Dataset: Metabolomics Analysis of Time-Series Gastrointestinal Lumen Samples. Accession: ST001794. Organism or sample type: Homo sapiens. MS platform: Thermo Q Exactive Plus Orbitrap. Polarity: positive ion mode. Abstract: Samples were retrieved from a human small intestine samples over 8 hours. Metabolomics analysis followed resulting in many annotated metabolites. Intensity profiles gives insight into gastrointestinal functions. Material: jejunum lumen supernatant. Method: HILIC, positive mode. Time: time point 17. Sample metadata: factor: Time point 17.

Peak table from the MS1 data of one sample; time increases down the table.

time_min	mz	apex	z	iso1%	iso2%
10.48	102.1280	1.9e6	-	-	-
10.48	232.9291	3.8e5	-	-	-
10.49	167.0133	2.2e6	1	7	-
10.49	143.9972	1.3e6	-	-	-
10.49	255.9451	4.3e5	-	-	-
10.49	185.0240	2.3e5	-	-	-
10.49	282.9060	2.8e5	-	-	-
10.50	214.9179	5.0e5	-	-	-
10.51	102.1280	2.0e6	-	-	-
10.51	77.0387	1.9e6	-	-	-
10.51	74.0982	2.6e5	-	-	-
10.53	118.0865	2.3e6	-	-	-
10.53	75.1002	1.0e6	-	-	-
10.53	83.0606	4.6e5	-	-	-
10.53	61.0400	3.7e5	-	-	-
10.53	214.0301	5.8e5	-	-	-
10.55	77.0387	1.9e6	1	8	-
10.55	88.1123	6.6e5	1	5	-
10.56	214.1126	2.3e5	-	-	-
10.57	214.0363	4.0e5	-	-	-
10.58	88.0759	2.6e6	-	-	-
10.58	88.1123	6.2e5	-	-	-
10.60	118.0865	2.5e6	-	-	-
10.60	111.0920	1.5e6	-	-	-
10.60	122.0967	7.6e5	-	-	-
10.60	142.0041	2.2e5	-	-	-
10.63	116.1073	6.9e5	-	-	-
10.64	79.0214	3.0e5	-	-	-
10.65	88.0759	2.6e6	-	-	-
10.65	163.1333	1.0e6	-	-	-
10.65	60.0447	8.1e5	-	-	-
10.66	88.1123	6.4e5	-	-	-
10.66	111.0920	1.4e6	-	-	-
10.67	77.0386	2.0e6	-	-	-
10.67	271.9172	2.2e5	-	-	-
10.70	95.0494	7.4e5	-	-	-
10.71	139.1233	1.1e6	-	-	-
10.71	61.0400	3.8e5	-	-	-
10.72	118.0655	1.9e6	-	-	-
10.73	118.0865	2.4e6	-	-	-
